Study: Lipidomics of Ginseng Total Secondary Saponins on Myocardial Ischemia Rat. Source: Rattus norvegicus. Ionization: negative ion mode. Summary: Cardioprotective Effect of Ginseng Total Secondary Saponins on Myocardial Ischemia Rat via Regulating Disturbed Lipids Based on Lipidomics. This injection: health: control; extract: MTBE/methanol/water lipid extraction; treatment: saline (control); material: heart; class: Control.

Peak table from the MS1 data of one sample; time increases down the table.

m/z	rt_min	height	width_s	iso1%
947.475	11.83	6.6e3	5	-
738.447	11.83	6.4e3	3	-
901.500	11.83	2.3e3	6	-
740.442	11.83	2.1e3	8	-
748.476	11.85	9.4e3	4	-
901.544	11.87	8.8e3	5	45
823.493	11.87	5.9e3	4	49
966.548	11.87	5.8e3	5	-
795.498	11.87	5.5e3	4	-
715.421	11.87	1.5e3	7	-
740.457	11.87	1.2e3	10	-
438.750	11.89	8.4e3	4	56
853.463	11.89	4.6e3	4	-
1013.477	11.89	2.5e3	8	-
827.461	11.89	1.2e3	4	-
907.534	11.90	9.5e3	7	40
736.491	11.90	9.0e3	7	43
747.566	11.90	4.2e3	7	-
868.572	11.90	2.1e3	12	-
1010.536	11.92	1.1e4	5	51
891.550	11.92	8.2e3	5	-
437.285	11.92	7.5e3	3	-
864.531	11.92	5.7e3	8	60
814.539	11.92	4.7e3	7	55
958.522	11.92	4.4e3	7	-
932.519	11.92	2.6e3	4	-
828.479	11.92	1.9e3	11	-
874.304	11.92	1.6e3	5	-
874.824	11.92	1.4e3	4	-
875.601	11.94	6.0e3	7	48
745.502	11.94	5.9e3	4	-
600.389	11.94	5.7e3	7	28
791.489	11.94	5.3e3	9	55
762.513	11.94	5.0e3	5	-
677.497	11.94	4.8e3	5	-
950.486	11.94	2.5e3	4	57
925.504	11.96	7.3e3	5	-
733.549	11.96	6.2e3	4	-
1018.470	11.96	4.5e3	10	-
904.573	11.96	3.7e3	9	-
795.517	11.98	6.5e3	7	-
832.513	11.98	5.0e3	4	-
960.519	11.98	3.4e3	3	-
903.513	11.98	2.4e3	6	-
844.571	11.98	1.6e3	14	-
796.510	12.00	8.6e3	5	32
412.272	12.00	8.2e3	3	-
901.579	12.00	6.3e3	7	-
901.504	12.00	2.9e3	5	-
849.502	12.00	2.3e3	5	-
870.468	12.01	6.1e3	4	-
441.766	12.03	4.5e3	4	-
868.532	12.03	4.4e3	9	-
667.442	12.03	4.4e3	4	-
951.520	12.03	3.6e3	6	-
840.530	12.05	1.1e4	6	44
986.534	12.05	9.4e3	5	52
790.540	12.05	9.0e3	12	61
934.521	12.05	8.8e3	5	53
763.561	12.05	3.4e3	4	-
850.833	12.05	3.3e3	6	86
850.309	12.05	2.9e3	12	99
850.955	12.05	2.8e3	5	88
850.851	12.05	2.8e3	11	82
850.291	12.05	2.6e3	4	-
850.937	12.05	2.5e3	10	99
851.374	12.05	2.5e3	14	96
850.258	12.05	2.4e3	13	166
850.859	12.05	2.4e3	10	95
850.966	12.05	2.3e3	6	-
850.275	12.05	2.1e3	11	161
850.899	12.05	2.1e3	13	136
851.217	12.05	1.6e3	12	148
850.068	12.05	1.4e3	11	-
851.916	12.05	1.3e3	6	-
849.755	12.05	1.0e3	6	189
867.549	12.07	1.0e4	6	56
851.585	12.07	6.1e3	5	-
851.489	12.07	5.2e3	5	35
850.763	12.07	4.2e3	6	51
850.283	12.07	3.1e3	10	145
850.911	12.07	3.0e3	4	97
850.300	12.07	2.9e3	4	104
850.842	12.07	2.8e3	9	74
850.881	12.07	2.8e3	8	108
851.689	12.07	2.6e3	13	-
850.869	12.07	2.5e3	5	83
850.240	12.07	2.4e3	4	161
850.928	12.07	2.2e3	11	144
851.170	12.07	2.1e3	10	116
851.245	12.07	2.1e3	4	107
850.229	12.07	1.9e3	8	-
851.266	12.07	1.7e3	10	128
850.137	12.07	1.6e3	9	-
851.156	12.07	1.6e3	8	-
850.120	12.07	1.5e3	11	-
850.216	12.07	1.5e3	11	-
850.016	12.07	1.5e3	4	232
849.852	12.07	1.1e3	7	-
850.990	12.08	2.1e3	10	121
849.904	12.08	1.3e3	7	153
851.927	12.08	1.3e3	10	-
766.539	12.10	9.6e3	5	47
843.551	12.10	5.8e3	4	-
827.599	12.10	5.1e3	4	-
910.523	12.10	4.4e3	6	-
826.301	12.10	1.8e3	4	-
808.513	12.12	5.2e3	5	-
806.535	12.12	4.4e3	4	-
841.499	12.12	3.3e3	10	-
712.492	12.14	7.9e3	7	49
813.489	12.14	7.4e3	4	50
867.516	12.14	5.7e3	14	42
774.508	12.14	3.7e3	5	-
851.945	12.14	1.6e3	8	-
851.764	12.14	1.5e3	10	-
849.806	12.14	1.2e3	7	-
879.515	12.16	6.7e3	5	-
850.798	12.16	3.4e3	4	66
842.524	12.16	3.0e3	18	-
851.129	12.16	1.7e3	10	-
852.468	12.16	1.4e3	8	-
849.736	12.16	1.3e3	7	-
849.929	12.16	1.2e3	11	-
687.545	12.17	7.2e3	6	-
851.663	12.17	3.3e3	6	-
850.781	12.17	3.2e3	4	-
851.234	12.17	2.1e3	6	-
851.142	12.17	2.1e3	11	-
850.911	12.17	2.0e3	4	-
850.291	12.17	1.8e3	4	-
850.038	12.17	1.6e3	11	-
850.178	12.17	1.6e3	8	-
850.158	12.17	1.6e3	10	-
849.859	12.17	9.2e2	8	-
838.559	12.19	1.1e4	8	50
906.615	12.19	1.0e4	5	60
831.527	12.19	3.5e3	4	-
864.575	12.19	2.6e3	14	-
851.047	12.19	2.0e3	11	-
851.853	12.19	1.3e3	12	-
822.528	12.21	1.1e4	7	43
874.481	12.21	4.3e3	6	-
791.488	12.21	2.8e3	6	-
425.773	12.21	1.1e3	11	-
856.510	12.23	1.0e4	4	-
944.563	12.23	7.7e3	4	-
814.556	12.23	6.7e3	11	-
438.287	12.23	6.2e3	4	-
714.477	12.23	5.0e3	6	-
798.527	12.24	9.3e3	8	-
902.590	12.24	7.0e3	6	-
920.564	12.26	9.4e3	11	-
846.469	12.26	4.8e3	6	-
893.536	12.26	3.4e3	5	-
886.023	12.26	2.2e3	4	-
887.522	12.28	1.9e3	5	-
816.530	12.29	7.6e3	5	-
827.590	12.31	4.2e3	5	-
747.271	12.33	5.8e3	8	-
747.798	12.33	5.4e3	8	-
748.402	12.33	5.1e3	10	-
747.846	12.33	4.1e3	8	-
748.024	12.33	3.1e3	8	-
746.904	12.33	3.0e3	10	177
886.518	12.33	2.7e3	6	-
748.158	12.33	2.5e3	6	-
748.667	12.34	4.3e3	8	-
747.864	12.34	4.0e3	8	101
747.911	12.34	3.7e3	7	86
747.139	12.34	3.5e3	6	-
852.546	12.34	3.4e3	12	-
827.769	12.34	3.4e3	6	-
746.973	12.34	3.3e3	10	202
748.390	12.34	3.1e3	8	-
747.003	12.34	3.1e3	5	-
426.287	12.36	1.0e4	8	40
747.257	12.36	6.3e3	7	104
747.170	12.36	4.1e3	7	63
748.704	12.36	3.6e3	7	-
747.925	12.36	3.5e3	5	89
746.923	12.36	3.4e3	7	140
747.156	12.36	3.0e3	9	-
747.131	12.36	3.0e3	8	-
747.933	12.36	2.9e3	7	-
748.571	12.37	9.4e3	10	-
748.466	12.37	9.3e3	9	30
742.539	12.37	8.9e3	6	-
748.453	12.37	7.8e3	10	-
864.574	12.37	7.5e3	6	-
748.645	12.37	5.9e3	7	-
747.812	12.37	5.6e3	9	63
747.790	12.37	5.5e3	8	-
747.278	12.37	5.5e3	7	215
748.625	12.37	5.4e3	8	-
747.776	12.37	5.1e3	7	52
747.192	12.37	4.9e3	7	52
747.770	12.37	4.8e3	8	56
748.672	12.37	4.7e3	5	-
747.251	12.37	4.7e3	9	106
